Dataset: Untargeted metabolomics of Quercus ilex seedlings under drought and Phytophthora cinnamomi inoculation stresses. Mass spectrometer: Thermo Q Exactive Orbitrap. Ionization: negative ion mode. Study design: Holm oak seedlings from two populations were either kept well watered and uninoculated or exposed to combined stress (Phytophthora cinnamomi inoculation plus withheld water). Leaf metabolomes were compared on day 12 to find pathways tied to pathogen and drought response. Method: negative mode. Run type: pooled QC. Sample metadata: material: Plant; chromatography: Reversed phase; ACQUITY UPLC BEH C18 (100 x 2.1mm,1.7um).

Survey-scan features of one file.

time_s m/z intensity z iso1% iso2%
3 232.9441 1.6e6 - - -
3 112.4182 5.3e5 - - -
4 112.9813 2.5e6 - - -
4 309.8791 1.6e6 - - -
4 197.9399 4.5e5 - - -
5 221.9465 8.7e5 - - -
6 233.9304 6.0e5 - - -
7 98.9737 7.3e5 - - -
11 117.9285 2.0e6 - - -
11 154.9281 1.4e6 - - -
11 113.5561 5.7e5 - - -
12 113.0251 5.9e5 - - -
14 75.0086 7.6e5 - - -
14 142.9749 2.4e6 - - -
15 112.9906 1.7e6 - - -
15 248.9601 1.1e6 - - -
15 112.9917 7.6e5 - - -
15 112.9929 4.7e5 - - -
15 196.9407 4.6e5 - - -
17 315.8448 6.5e5 - - -
19 102.9566 4.8e5 - - -
20 112.4196 5.7e5 - - -
20 113.5564 5.7e5 - - -
20 239.8964 4.5e5 - - -
21 190.9283 1.1e6 - - -
21 237.8973 1.0e6 - - -
21 146.9383 5.7e5 - - -
22 231.9313 1.8e6 - - -
23 164.9442 4.4e6 - - -
23 232.9315 1.2e6 - - -
23 256.9550 8.8e5 - - -
24 132.9233 9.2e5 - - -
24 189.9314 2.5e6 - - -
24 131.9843 2.2e6 - - -
24 102.9886 1.9e6 - - -
24 145.9416 1.2e6 - - -
24 115.9893 1.1e6 - - -
24 116.9860 1.0e6 - - -
24 312.9515 9.4e5 - - -
24 144.9991 9.1e5 - - -
24 146.9610 9.1e5 - - -
24 476.9208 7.8e5 1 33 -
24 247.9619 4.9e5 - - -
24 86.9936 4.7e5 - - -
25 152.9784 2.4e6 - - -
25 356.9227 2.3e6 - - -
25 470.9033 2.3e6 - - -
26 228.9634 4.7e6 - - -
26 227.9662 3.9e6 1 16 -
26 150.9827 2.4e6 - - -
27 116.9283 3.6e6 - - -
28 187.0364 4.5e6 - - -
28 355.0871 4.1e6 - - -
28 199.0192 3.9e6 - - -
28 375.1135 3.4e6 - - -
28 283.0488 3.1e6 - - -
28 103.0035 2.6e6 - - -
28 259.0217 2.4e6 - - -
28 325.1133 1.2e6 - - -
28 95.0137 1.2e6 - - -
28 255.0720 1.1e6 - - -
28 247.0462 1.1e6 - - -
29 409.0774 4.2e6 - - -
29 347.0752 4.0e6 - - -
29 307.0337 2.7e6 - - -
29 138.9705 2.6e6 - - -
29 411.0801 2.4e6 - - -
29 323.0787 2.4e6 - - -
29 183.0059 2.3e6 - - -
29 196.9761 2.1e6 - - -
29 393.0834 2.1e6 - - -
29 73.0293 1.9e6 - - -
29 197.0661 1.8e6 - - -
29 91.4606 1.6e6 - - -
29 471.1351 1.6e6 - - -
29 278.9807 1.5e6 - - -
29 243.0175 1.2e6 - - -
29 303.0482 9.3e5 - - -
29 281.0509 7.6e5 - - -
29 455.1029 5.7e5 - - -
30 545.1715 4.8e6 - - -
30 95.7816 4.1e6 - - -
30 192.3109 3.8e6 - - -
30 189.8131 3.8e6 - - -
30 194.0636 3.4e6 - - -
30 91.4600 2.8e6 - - -
30 353.0717 2.4e6 - - -
30 235.0453 2.3e6 - - -
30 386.6906 1.8e6 - - -
30 363.0724 8.5e5 - - -
30 189.7798 8.1e5 - - -
30 79.9571 7.1e5 - - -
30 193.0711 4.3e6 - - -
30 513.1451 3.8e6 - - -
30 75.0086 3.7e6 - - -
30 189.0040 3.6e6 - - -
30 348.0979 3.1e6 - - -
30 481.0960 2.8e6 - - -
30 211.0818 2.7e6 - - -
30 246.0073 2.0e6 - - -
30 473.1506 1.9e6 - - -
30 190.0355 1.8e6 - - -
30 232.0456 1.8e6 - - -
30 171.0295 1.2e6 - - -
30 127.0398 9.3e5 - - -
30 487.1665 7.9e5 - - -
30 479.0462 7.8e5 - - -
30 194.9962 7.6e5 - - -
30 515.1603 5.5e5 - - -
31 181.0717 4.4e6 - - -
31 127.0035 3.1e6 - - -
31 170.9933 3.0e6 - - -
31 159.0297 2.9e6 - - -
31 686.0640 2.8e6 - - -
31 647.2032 2.7e6 1 33 -
31 162.0487 2.7e6 - - -
31 175.0245 2.5e6 - - -
31 277.0535 2.1e6 - - -
31 320.0666 1.8e6 - - -
31 189.0403 1.6e6 - - -
31 602.0618 1.6e6 - - -
31 136.8915 1.6e6 - - -
31 72.9929 1.5e6 - - -
31 219.0144 1.3e6 - - -
31 395.0856 1.3e6 - - -
31 233.0299 8.3e5 - - -
31 379.0546 7.2e5 - - -
31 633.0725 7.0e5 - - -
31 142.9984 6.3e5 - - -
32 99.0086 3.0e6 - - -
32 321.0129 2.9e6 - - -
32 117.0192 2.7e6 - - -
32 139.0035 2.0e6 - - -
32 98.9642 1.8e6 - - -
32 429.0333 1.4e6 - - -
32 451.0745 1.4e6 - - -
32 645.1876 1.4e6 - - -
32 303.0119 1.3e6 - - -
32 190.6900 1.3e6 - - -
32 441.0332 1.3e6 - - -
32 112.9817 1.2e6 - - -
32 188.0560 1.2e6 - - -
32 265.0561 1.1e6 - - -
32 97.9594 1.1e6 - - -
32 144.0299 1.1e6 - - -
32 497.1302 1.0e6 - - -
32 145.0140 1.0e6 - - -
32 318.9971 8.5e5 - - -
32 162.0195 8.1e5 - - -
32 157.0139 7.1e5 - - -
32 183.0295 5.4e5 - - -
32 347.0418 5.0e5 - - -
32 448.0310 4.7e6 1 25 -
32 405.1006 4.2e6 - - -
32 419.0485 3.8e6 - - -
32 443.1399 2.7e6 - - -
32 303.0023 2.4e6 - - -
32 436.0303 1.8e6 - - -
32 403.0328 1.8e6 - - -
32 228.9806 1.4e6 - - -
32 216.0508 1.3e6 - - -
32 230.9817 1.0e6 - - -
32 327.0354 1.0e6 - - -
32 593.1292 1.0e6 - - -
32 745.1725 9.5e5 - - -
32 514.1491 8.6e5 - - -
32 393.0724 7.8e5 - - -
33 194.9366 4.3e6 - - -
33 311.0051 4.1e6 - - -
33 133.0086 3.6e6 - - -
33 196.8946 3.6e6 - - -
33 194.9271 2.7e6 - - -
33 100.9334 2.5e6 - - -
33 216.9090 1.7e6 - - -
33 435.9942 1.7e6 - - -
33 112.9809 1.7e6 - - -
33 224.9259 1.4e6 - - -
33 222.9777 8.7e5 - - -
33 238.9934 8.5e5 - - -
33 405.0646 8.4e5 - - -
33 197.8947 5.7e5 - - -
33 192.2759 5.5e5 - - -
33 133.2278 5.0e5 - - -
34 347.0590 4.6e6 - - -
34 389.9890 4.2e6 1 18 -
34 259.0432 1.9e6 - - -
34 310.9687 1.9e6 - - -
34 377.9887 1.7e6 - - -
34 141.0192 1.3e6 - - -
34 311.0144 1.3e6 - - -
34 333.0267 1.3e6 - - -
34 216.9188 1.1e6 - - -
34 109.0292 1.1e6 - - -
34 132.2896 1.0e6 - - -
34 133.7439 9.5e5 - - -
34 290.0563 9.3e5 - - -
34 133.0045 8.1e5 - - -
34 335.9781 8.0e5 - - -
34 133.0257 6.1e5 - - -
34 303.0717 5.6e5 - - -
